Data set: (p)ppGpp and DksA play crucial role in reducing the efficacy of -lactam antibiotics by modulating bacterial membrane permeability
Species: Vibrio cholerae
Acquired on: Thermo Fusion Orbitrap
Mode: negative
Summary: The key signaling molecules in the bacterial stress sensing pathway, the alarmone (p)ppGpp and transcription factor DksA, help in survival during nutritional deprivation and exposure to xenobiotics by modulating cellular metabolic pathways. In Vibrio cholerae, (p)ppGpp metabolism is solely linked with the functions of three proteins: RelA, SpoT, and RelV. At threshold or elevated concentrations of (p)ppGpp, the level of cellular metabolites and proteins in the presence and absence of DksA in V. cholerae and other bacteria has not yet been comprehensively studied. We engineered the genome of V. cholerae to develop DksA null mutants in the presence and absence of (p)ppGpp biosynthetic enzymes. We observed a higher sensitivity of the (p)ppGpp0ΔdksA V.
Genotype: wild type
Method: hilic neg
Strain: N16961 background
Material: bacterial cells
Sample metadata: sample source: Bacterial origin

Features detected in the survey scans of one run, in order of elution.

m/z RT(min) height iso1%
141.030 14.52 7.7e3 -
157.994 14.55 5.5e4 -
127.001 14.55 3.8e4 -
99.009 14.55 1.1e4 -
157.052 14.55 5.0e3 -
116.972 14.58 5.1e4 -
155.071 14.58 7.3e3 -
566.788 14.58 7.1e3 -
74.025 14.61 1.2e4 -
134.047 14.64 4.5e4 -
468.868 14.64 5.4e3 -
191.108 14.64 5.1e3 -
211.134 14.67 5.4e3 -
564.790 14.70 1.0e4 -
506.889 14.70 7.3e3 -
143.991 14.70 6.5e3 -
75.009 14.73 4.7e4 -
134.894 14.73 4.7e4 -
98.967 14.76 4.6e4 -
404.813 14.76 5.3e3 -
624.746 14.81 6.3e3 -
416.841 14.81 5.5e3 -
87.045 14.81 5.2e3 -
174.992 14.84 3.1e4 -
111.045 14.84 6.1e3 -
101.024 14.87 5.9e4 -
129.056 14.90 4.2e4 -
98.025 14.96 4.5e4 -
134.047 14.96 4.0e4 -
254.968 14.96 2.0e4 -
123.009 14.96 6.8e3 -
132.982 14.99 8.0e3 -
241.181 15.02 5.9e3 -
131.035 15.05 6.5e3 -
116.972 15.08 4.8e4 -
129.056 15.08 4.7e4 -
352.997 15.08 5.8e3 -
143.978 15.14 5.2e3 -
129.056 15.20 4.4e4 -
116.972 15.23 5.6e4 -
240.798 15.23 5.6e3 -
127.001 15.26 3.5e4 -
648.791 15.26 5.6e3 -
299.003 15.29 5.6e3 -
221.971 15.29 5.2e3 -
201.026 15.32 4.4e4 -
116.972 15.35 4.7e4 -
129.056 15.35 4.4e4 -
171.103 15.35 4.2e4 -
506.805 15.35 6.6e3 -
156.067 15.35 5.7e3 -
143.071 15.37 4.4e4 -
105.019 15.37 3.1e4 -
134.047 15.40 3.9e4 -
127.001 15.43 3.5e4 -
624.746 15.43 6.8e3 -
320.747 15.46 5.8e3 -
290.936 15.49 6.5e3 -
116.972 15.52 4.9e4 -
326.111 15.58 5.6e3 -
98.967 15.61 4.7e4 -
638.723 15.61 5.3e3 -
83.025 15.64 4.6e4 -
102.019 15.64 1.4e4 -
159.103 15.64 8.3e3 -
143.991 15.67 5.2e3 -
157.123 15.70 2.8e4 -
288.888 15.70 1.0e4 -
155.046 15.73 7.1e3 -
185.082 15.76 8.1e3 -
98.025 15.79 4.8e4 -
157.087 15.79 4.3e4 -
127.001 15.79 3.4e4 -
328.901 15.79 1.1e4 -
126.031 15.79 5.8e3 -
134.895 15.82 4.7e4 -
159.992 15.82 6.1e3 -
309.171 15.88 5.6e3 -
566.769 15.88 5.3e3 -
143.071 15.90 4.6e4 -
134.047 15.93 4.0e4 -
282.252 15.93 5.9e3 -
122.025 15.96 5.2e4 -
116.972 15.96 5.2e4 -
134.894 15.96 4.2e4 -
360.823 15.96 1.1e4 -
386.865 15.96 1.0e4 -
127.015 15.96 8.2e3 -
468.792 15.96 7.0e3 -
129.056 16.05 5.1e4 -
408.912 16.05 1.3e4 -
240.798 16.05 5.3e3 -
157.087 16.11 4.0e4 -
286.890 16.11 2.1e4 -
83.025 16.14 3.8e4 -
388.913 16.17 6.6e3 -
127.001 16.19 3.5e4 -
362.938 16.19 7.6e3 -
134.894 16.22 4.3e4 -
126.019 16.22 5.8e3 -
